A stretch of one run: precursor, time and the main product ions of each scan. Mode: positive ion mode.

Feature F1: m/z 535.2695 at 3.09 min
114.0431[6]; 128.0465[5]; 160.0421[61]; 162.0477[6]; 173.0779[5]; 174.0597[20]; 176.0724[5]; 177.1017[6]; 220.0407[5]; 301.1294[5]; 309.1274[64]; 310.1211[12]; 335.1074[13]; 353.1153[100]; 354.1213[7]; 355.1053[7]; 355.1197[6]; 357.1486[6]

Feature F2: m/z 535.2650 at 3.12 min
128.0483[15]; 160.0461[15]; 161.0504[10]; 174.0672[9]; 176.0604[14]; 251.9381[6]; 263.1169[10]; 282.0181[12]; 302.0039[7]; 309.1235[16]; 329.0500[8]; 353.1173[100]; 354.1184[28]; 375.1010[11]; 412.0273[7]; 466.9904[8]; 488.1206[16]; 532.0518[7]

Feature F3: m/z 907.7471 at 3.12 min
160.0477[23]; 182.9750[11]; 229.0788[11]; 231.1520[10]; 268.1503[10]; 289.0254[13]; 291.0276[14]; 309.1224[27]; 311.1315[12]; 353.1162[100]; 353.2235[10]; 354.1176[13]; 514.2043[12]; 714.1470[11]; 758.1202[11]; 759.1238[11]; 854.8860[12]; 905.6933[12]

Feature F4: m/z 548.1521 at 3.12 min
128.0571[15]; 177.1010[22]; 184.9488[15]; 192.0345[51]; 208.1031[16]; 261.0828[15]; 263.1192[34]; 284.0310[16]; 286.0566[19]; 309.1225[42]; 310.1339[15]; 353.1115[100]; 354.1143[16]; 381.1087[14]; 390.1063[15]; 425.0856[15]; 466.1345[20]; 489.1418[15]

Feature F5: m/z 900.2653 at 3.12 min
116.0715[10]; 174.0567[9]; 200.0356[10]; 273.0576[10]; 291.0686[27]; 309.1310[32]; 353.1183[100]; 354.1219[14]; 355.1154[16]; 425.1020[16]; 432.0892[12]; 466.1510[14]; 513.2526[10]; 743.1767[21]; 745.1919[9]; 846.9794[11]; 858.9028[10]; 898.6248[10]

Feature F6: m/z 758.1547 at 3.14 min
192.0109[49]; 230.1450[54]; 242.1113[34]; 291.0279[72]; 307.0293[45]; 309.1270[100]; 316.0368[60]; 344.1743[39]; 345.1850[50]; 353.1127[74]; 359.0374[36]; 365.0391[42]; 469.9102[35]; 588.2984[44]; 592.1659[58]; 593.1875[39]; 670.1512[35]; 671.1857[38]

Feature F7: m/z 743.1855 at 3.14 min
181.1026[39]; 183.1465[49]; 253.1319[36]; 253.1600[38]; 263.1201[44]; 268.0522[38]; 309.1264[85]; 340.1961[48]; 425.1053[100]; 437.1967[41]; 466.1155[41]; 466.2526[39]; 479.6923[38]; 506.5832[46]; 546.0562[37]; 584.1552[47]; 644.3540[37]; 738.5103[52]

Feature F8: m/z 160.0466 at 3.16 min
114.0424[46]; 135.9535[61]; 141.1258[40]; 141.9663[100]; 143.0841[13]; 154.9606[35]

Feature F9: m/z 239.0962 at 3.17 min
91.0544[82]; 104.0405[91]; 181.0791[73]; 197.1519[100]; 212.9609[80]; 214.0386[91]; 233.0266[65]

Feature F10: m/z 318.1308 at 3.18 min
114.0445[9]; 131.9605[9]; 162.0571[9]; 169.1222[9]; 173.0813[13]; 180.0790[9]; 201.0459[99]; 202.0525[19]; 219.0625[32]; 220.0609[17]; 235.9574[9]; 245.0734[100]; 246.0707[13]; 258.1945[9]; 259.0089[10]; 273.0652[55]; 300.1971[9]; 301.1167[10]

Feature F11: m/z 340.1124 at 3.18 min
132.0526[14]; 151.0745[15]; 202.8552[9]; 250.9185[9]; 267.0589[20]; 287.9238[8]; 301.2073[3]; 307.1074[7]; 340.1104[100]

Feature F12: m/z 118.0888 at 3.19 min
117.0876[20]; 118.0453[4]; 118.0653[15]; 118.0855[100]

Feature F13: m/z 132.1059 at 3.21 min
86.0960[86]; 86.1107[39]; 110.0340[4]; 110.0482[6]; 111.0203[29]; 113.9545[19]; 117.9585[18]; 132.1033[100]

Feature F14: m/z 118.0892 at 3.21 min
91.0588[11]; 118.0869[100]

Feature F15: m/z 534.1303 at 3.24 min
181.0659[13]; 197.0587[17]; 255.0824[22]; 257.0974[12]; 261.0239[23]; 285.0952[12]; 345.1479[24]; 361.1275[12]; 365.4497[13]; 401.1097[22]; 408.0414[16]; 408.1570[19]; 428.2950[16]; 449.2227[20]; 483.7394[13]; 488.1169[49]; 489.1381[22]; 534.1234[100]

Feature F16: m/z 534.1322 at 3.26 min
159.1179[42]; 234.8781[51]; 261.0225[60]; 262.0182[33]; 284.7033[41]; 297.0747[33]; 299.1050[49]; 312.1231[43]; 371.8633[60]; 390.1097[33]; 416.8366[30]; 446.9317[50]; 451.8889[37]; 454.5356[46]; 488.1127[100]; 489.1248[33]; 493.0189[44]; 519.1151[53]

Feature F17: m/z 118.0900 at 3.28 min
117.0850[20]; 118.0636[19]; 118.0856[100]

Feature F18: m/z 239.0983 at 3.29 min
157.0969[57]; 184.8837[25]; 198.9625[100]; 204.0315[59]; 227.1033[97]

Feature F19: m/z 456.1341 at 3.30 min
122.0294[6]; 148.0765[8]; 160.0444[100]; 161.0462[12]; 176.0724[33]; 177.0725[7]; 189.0723[5]; 217.0661[10]; 220.0434[7]; 297.0909[32]; 298.0944[4]; 335.1057[11]

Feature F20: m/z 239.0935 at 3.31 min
81.0683[16]; 113.1325[15]; 190.8882[16]; 198.9106[11]; 201.0076[8]; 204.0984[17]; 209.1302[18]; 223.1102[13]; 227.9673[14]; 239.0919[100]

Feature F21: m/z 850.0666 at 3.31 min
110.0701[14]; 181.0601[16]; 209.0289[17]; 211.1450[13]; 221.1279[15]; 274.0972[14]; 383.9300[12]; 393.2209[12]; 433.2327[13]; 547.2570[13]; 552.7347[15]; 675.9740[20]; 749.8314[13]; 790.2665[16]; 808.0031[100]; 839.5224[30]; 841.8053[13]; 846.7941[18]

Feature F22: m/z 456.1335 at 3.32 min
114.0372[13]; 122.0286[13]; 160.0455[100]; 161.0477[9]; 162.0354[7]; 162.0528[5]; 176.0723[33]; 176.9814[4]; 177.0740[11]; 189.0727[4]; 202.0274[4]; 217.0647[18]; 220.0460[23]; 279.0827[6]; 297.0911[50]; 298.0914[9]; 335.0989[18]; 423.8299[6]

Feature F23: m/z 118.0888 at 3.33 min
117.0651[34]; 118.0898[100]

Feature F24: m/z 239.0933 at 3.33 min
105.9373[54]; 107.0720[18]; 115.9684[40]; 180.0412[100]; 220.9008[44]; 222.0029[46]; 223.1355[68]; 235.0464[20]

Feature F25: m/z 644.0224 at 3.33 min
129.0815[70]; 186.1207[77]; 220.8523[39]; 265.0062[32]; 353.1110[58]; 445.1263[65]; 526.7651[54]; 530.7435[50]; 544.0933[69]; 545.2284[43]; 547.3017[50]; 550.8097[34]; 612.9905[38]; 617.3032[100]; 625.8575[46]; 637.9692[76]; 639.2827[91]; 639.9427[84]

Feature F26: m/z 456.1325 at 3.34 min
122.0337[7]; 160.0439[100]; 161.0276[7]; 176.0698[26]; 203.0828[6]; 217.0634[10]; 220.0441[11]; 239.0882[6]; 255.1173[9]; 279.0736[12]; 295.0919[6]; 297.0925[42]; 297.1472[7]; 298.1025[13]; 299.0883[7]; 335.1042[22]; 412.0707[6]; 454.1070[6]

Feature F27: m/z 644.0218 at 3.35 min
147.0781[100]; 183.1472[65]; 190.0526[60]; 278.9913[76]; 299.0299[47]; 301.9700[53]; 306.9464[59]; 312.0253[79]; 312.0674[50]; 325.8862[64]; 340.1980[66]; 357.2027[53]; 459.9982[67]; 482.6757[93]; 543.6464[61]; 563.9841[49]; 597.4112[56]; 599.4404[75]

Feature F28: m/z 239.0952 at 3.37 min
156.8914[94]; 177.0418[97]; 199.1113[91]; 213.0603[57]; 223.0384[97]; 225.8685[52]; 233.9415[100]

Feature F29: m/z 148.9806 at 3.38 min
107.9481[49]; 115.9650[40]; 148.9766[100]

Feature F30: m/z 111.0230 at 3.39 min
78.0016[72]; 88.0054[80]; 88.0254[80]; 96.0090[85]; 97.0073[100]; 98.9593[45]; 100.0176[99]; 101.0105[27]; 109.0183[68]

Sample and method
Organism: Homo sapiens
Instrument: maXis
Preparation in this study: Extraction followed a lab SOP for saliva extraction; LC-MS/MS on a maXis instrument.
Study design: Cultures of human cells and their media were analysed by LC-MS on a maXis instrument.
Sample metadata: material: cell culture; method: maXis
Project: Human cell cultures
Keywords: cell cultures, media
